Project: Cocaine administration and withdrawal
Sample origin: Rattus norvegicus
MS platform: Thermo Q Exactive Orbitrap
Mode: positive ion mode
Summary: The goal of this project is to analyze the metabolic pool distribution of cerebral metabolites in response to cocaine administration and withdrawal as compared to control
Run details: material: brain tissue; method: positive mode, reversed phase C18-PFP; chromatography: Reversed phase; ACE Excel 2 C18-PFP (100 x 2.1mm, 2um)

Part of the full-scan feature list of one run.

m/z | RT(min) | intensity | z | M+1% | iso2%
863.3 | 3.95 | 3.9e4 | - | - | -
850.8 | 3.95 | 3.8e4 | - | - | -
469.1 | 3.95 | 3.6e4 | - | - | -
816.2 | 3.95 | 3.5e4 | - | - | -
822.4 | 3.95 | 3.4e4 | - | - | -
801.4 | 3.95 | 3.3e4 | - | - | -
203.1 | 3.96 | 8.0e4 | - | - | -
823.3 | 3.96 | 5.5e4 | - | - | -
986.7 | 3.96 | 4.5e4 | - | - | -
821.7 | 3.96 | 3.9e4 | - | - | -
125.2 | 3.96 | 3.7e4 | - | - | -
225.1 | 3.96 | 3.5e4 | - | - | -
111.2 | 3.96 | 3.4e4 | - | - | -
918.3 | 3.96 | 3.2e4 | - | - | -
902.9 | 3.96 | 3.1e4 | - | - | -
836.5 | 3.97 | 9.2e4 | - | - | -
905.2 | 3.97 | 8.7e4 | - | - | -
865.3 | 3.97 | 5.5e4 | - | - | -
856.7 | 3.97 | 5.0e4 | - | - | -
305.2 | 3.97 | 4.8e4 | - | - | -
814.3 | 3.97 | 4.7e4 | - | - | -
849.3 | 3.97 | 4.3e4 | - | - | -
844.3 | 3.97 | 4.3e4 | - | - | -
819.5 | 3.97 | 4.0e4 | - | - | -
841.8 | 3.97 | 6.8e4 | - | - | -
242.1 | 3.97 | 4.1e4 | - | - | -
892.6 | 3.97 | 3.9e4 | - | - | -
853.5 | 3.97 | 3.9e4 | - | - | -
483.8 | 3.98 | 3.8e4 | - | - | -
886.6 | 3.98 | 3.1e4 | - | - | -
860.3 | 3.99 | 6.7e4 | - | - | -
546.8 | 3.99 | 6.2e4 | - | - | -
548.4 | 3.99 | 5.8e4 | 1 | 36 | -
547.6 | 3.99 | 4.6e4 | - | - | -
864.5 | 3.99 | 3.4e4 | - | - | -
556.1 | 3.99 | 1.2e5 | - | - | -
538.2 | 3.99 | 3.7e4 | 1 | 32 | -
862.3 | 4.00 | 5.8e4 | - | - | -
298.2 | 4.01 | 3.8e4 | - | - | -
374.3 | 4.01 | 4.2e4 | - | - | -
888.5 | 4.01 | 3.3e4 | - | - | -
570.4 | 4.02 | 5.5e4 | - | - | -
966.5 | 4.02 | 4.8e4 | 1 | 59 | -
968.2 | 4.02 | 4.4e4 | - | - | -
246.2 | 4.02 | 3.6e4 | - | - | -
802.9 | 4.02 | 3.4e4 | - | - | -
560.5 | 4.02 | 3.1e4 | - | - | -
786.1 | 4.03 | 9.1e4 | 1 | 53 | -
789.2 | 4.03 | 8.4e4 | 1 | 70 | -
391.1 | 4.03 | 7.8e4 | 1 | 21 | 24
783.0 | 4.03 | 6.1e4 | 1 | 40 | -
568.6 | 4.03 | 6.0e4 | 1 | 59 | -
428.3 | 4.03 | 5.4e4 | 1 | 31 | -
807.7 | 4.03 | 4.3e4 | 1 | 61 | -
964.2 | 4.03 | 3.2e4 | - | - | -
974.0 | 4.03 | 3.1e4 | - | - | -
774.0 | 4.03 | 9.7e4 | - | - | -
936.6 | 4.03 | 7.3e4 | 1 | 55 | -
721.6 | 4.03 | 4.1e4 | - | - | -
838.5 | 4.03 | 4.0e4 | - | - | -
334.3 | 4.03 | 3.3e4 | - | - | -
957.1 | 4.04 | 1.4e5 | 1 | 39 | -
981.0 | 4.04 | 6.8e4 | - | - | -
970.6 | 4.04 | 6.5e4 | - | - | -
955.5 | 4.04 | 3.3e4 | - | - | -
951.7 | 4.05 | 1.2e5 | 1 | 59 | 16
952.4 | 4.05 | 1.1e5 | 1 | 19 | -
768.0 | 4.05 | 5.8e4 | - | - | -
973.0 | 4.05 | 4.8e4 | - | - | -
965.3 | 4.05 | 4.6e4 | - | - | -
971.9 | 4.05 | 4.5e4 | - | - | -
974.7 | 4.05 | 4.1e4 | - | - | -
983.1 | 4.05 | 4.0e4 | - | - | -
405.7 | 4.06 | 1.1e5 | - | - | -
591.0 | 4.06 | 7.3e4 | 1 | 30 | 21
969.5 | 4.06 | 5.5e4 | - | - | -
959.1 | 4.06 | 5.3e4 | 1 | 79 | -
869.8 | 4.06 | 4.7e4 | - | - | -
979.4 | 4.06 | 3.3e4 | 1 | 93 | -
95.5 | 4.06 | 7.8e4 | - | - | -
976.4 | 4.06 | 4.5e4 | - | - | -
89.3 | 4.06 | 4.1e4 | - | - | -
209.0 | 4.06 | 3.7e4 | - | - | -
929.0 | 4.06 | 3.3e4 | - | - | -
887.7 | 4.06 | 3.3e4 | - | - | -
815.9 | 4.07 | 5.9e4 | - | - | -
852.0 | 4.07 | 4.4e4 | - | - | -
764.3 | 4.07 | 4.0e4 | - | - | -
363.1 | 4.07 | 3.8e4 | - | - | -
362.0 | 4.07 | 3.2e4 | - | - | -
907.4 | 4.08 | 5.4e4 | - | - | -
331.2 | 4.08 | 3.3e4 | - | - | -
258.2 | 4.08 | 3.1e4 | - | - | -
129.2 | 4.08 | 7.1e4 | - | - | -
300.2 | 4.08 | 5.1e4 | - | - | -
302.2 | 4.08 | 4.1e4 | - | - | -
420.4 | 4.09 | 1.4e5 | - | - | -
621.5 | 4.09 | 1.3e5 | 1 | 27 | -
614.4 | 4.09 | 3.8e4 | - | - | -
194.2 | 4.10 | 5.5e4 | - | - | -
156.1 | 4.10 | 4.2e4 | - | - | -
170.2 | 4.10 | 3.4e4 | - | - | -
849.0 | 4.11 | 6.6e4 | - | - | -
858.8 | 4.11 | 4.3e4 | - | - | -
360.3 | 4.11 | 3.9e4 | - | - | -
841.2 | 4.12 | 1.2e5 | 1 | 41 | -
845.8 | 4.12 | 1.2e5 | - | - | -
954.7 | 4.12 | 4.0e4 | - | - | -
228.1 | 4.12 | 3.9e4 | - | - | -
839.0 | 4.12 | 3.4e4 | - | - | -
848.4 | 4.12 | 1.1e5 | - | - | -
926.9 | 4.12 | 8.8e4 | 1 | 42 | -
913.7 | 4.12 | 8.2e4 | 1 | 93 | -
929.4 | 4.12 | 6.7e4 | 1 | 60 | -
429.4 | 4.12 | 5.7e4 | - | - | -
937.5 | 4.12 | 3.9e4 | - | - | -
430.4 | 4.12 | 3.8e4 | - | - | -
855.1 | 4.12 | 3.6e4 | 1 | 71 | -
817.3 | 4.12 | 3.6e4 | - | - | -
925.9 | 4.12 | 3.6e4 | - | - | -
326.2 | 4.12 | 3.5e4 | - | - | -
887.7 | 4.12 | 3.4e4 | - | - | -
811.3 | 4.12 | 3.1e4 | - | - | -
745.4 | 4.13 | 8.2e4 | 1 | 59 | -
750.8 | 4.13 | 5.9e4 | 1 | 34 | -
888.2 | 4.13 | 5.5e4 | - | - | -
826.3 | 4.13 | 4.8e4 | - | - | -
956.5 | 4.13 | 4.5e4 | - | - | -
820.2 | 4.13 | 4.2e4 | - | - | -
929.9 | 4.13 | 4.1e4 | 1 | 82 | -
859.5 | 4.13 | 4.1e4 | 1 | 41 | -
994.4 | 4.13 | 3.9e4 | - | - | -
817.8 | 4.13 | 3.9e4 | - | - | -
876.5 | 4.13 | 3.5e4 | - | - | -
862.9 | 4.13 | 3.1e4 | - | - | -
813.0 | 4.14 | 1.4e5 | - | - | -
976.1 | 4.14 | 1.3e5 | - | - | -
981.2 | 4.14 | 1.1e5 | 1 | 54 | -
956.0 | 4.14 | 9.0e4 | - | - | -
975.2 | 4.14 | 8.1e4 | - | - | -
916.7 | 4.14 | 7.7e4 | - | - | -
894.6 | 4.14 | 7.1e4 | 1 | 64 | 27
888.6 | 4.14 | 6.1e4 | - | - | -
818.5 | 4.14 | 5.5e4 | 1 | 65 | -
990.6 | 4.14 | 5.3e4 | - | - | -
983.7 | 4.14 | 5.3e4 | - | - | -
832.3 | 4.14 | 4.7e4 | - | - | -
928.8 | 4.14 | 4.4e4 | - | - | -
997.0 | 4.14 | 4.3e4 | - | - | -
923.6 | 4.14 | 3.7e4 | - | - | -
911.2 | 4.14 | 3.7e4 | 1 | 64 | -
850.1 | 4.14 | 3.2e4 | - | - | -
873.7 | 4.15 | 1.5e5 | 1 | 44 | -
989.2 | 4.15 | 9.4e4 | - | - | -
813.6 | 4.15 | 8.7e4 | - | - | -
880.7 | 4.15 | 7.6e4 | 1 | 72 | -
893.8 | 4.15 | 5.8e4 | - | - | -
831.8 | 4.15 | 5.4e4 | - | - | -
874.2 | 4.15 | 5.4e4 | 1 | 44 | -
921.8 | 4.15 | 5.1e4 | - | - | -
445.2 | 4.15 | 5.1e4 | - | - | -
444.0 | 4.15 | 4.6e4 | - | - | -
451.3 | 4.15 | 4.3e4 | 1 | 45 | -
946.4 | 4.15 | 3.9e4 | - | - | -
903.5 | 4.15 | 3.1e4 | 1 | 62 | -
438.5 | 4.15 | 3.1e4 | - | - | -
426.4 | 4.15 | 7.8e4 | 1 | 24 | -
894.9 | 4.15 | 6.2e4 | 1 | 74 | -
346.2 | 4.15 | 5.4e4 | - | - | -
976.8 | 4.15 | 5.4e4 | - | - | -
730.0 | 4.15 | 5.3e4 | 1 | 42 | -
347.3 | 4.15 | 3.7e4 | - | - | -
850.8 | 4.15 | 3.6e4 | - | - | -
942.1 | 4.15 | 3.5e4 | - | - | -
432.7 | 4.15 | 3.2e4 | - | - | -
656.9 | 4.15 | 3.1e4 | - | - | -
735.3 | 4.16 | 5.7e4 | - | - | -
729.8 | 4.16 | 5.2e4 | 1 | 43 | -
736.1 | 4.16 | 4.5e4 | - | - | -
214.1 | 4.16 | 3.1e4 | - | - | -
808.2 | 4.17 | 6.3e4 | - | - | -
362.2 | 4.17 | 3.0e4 | - | - | -
737.4 | 4.17 | 3.0e4 | - | - | -
447.4 | 4.18 | 5.2e4 | - | - | -
453.1 | 4.18 | 5.1e4 | - | - | -
458.8 | 4.18 | 4.5e4 | - | - | -
459.7 | 4.18 | 3.4e4 | - | - | -
996.4 | 4.18 | 1.0e5 | - | - | -
687.5 | 4.18 | 8.6e4 | - | - | -
224.2 | 4.18 | 4.8e4 | - | - | -
688.1 | 4.18 | 4.6e4 | - | - | -
889.6 | 4.18 | 3.2e4 | - | - | -
995.8 | 4.19 | 9.0e4 | 1 | 48 | -
824.1 | 4.19 | 7.9e4 | 1 | 55 | -
942.6 | 4.19 | 5.8e4 | - | - | -
816.7 | 4.19 | 3.5e4 | - | - | -
939.1 | 4.20 | 1.2e5 | - | - | -
814.3 | 4.20 | 9.7e4 | - | - | -
828.0 | 4.20 | 5.5e4 | 1 | 63 | -
820.7 | 4.20 | 5.5e4 | 1 | 63 | -
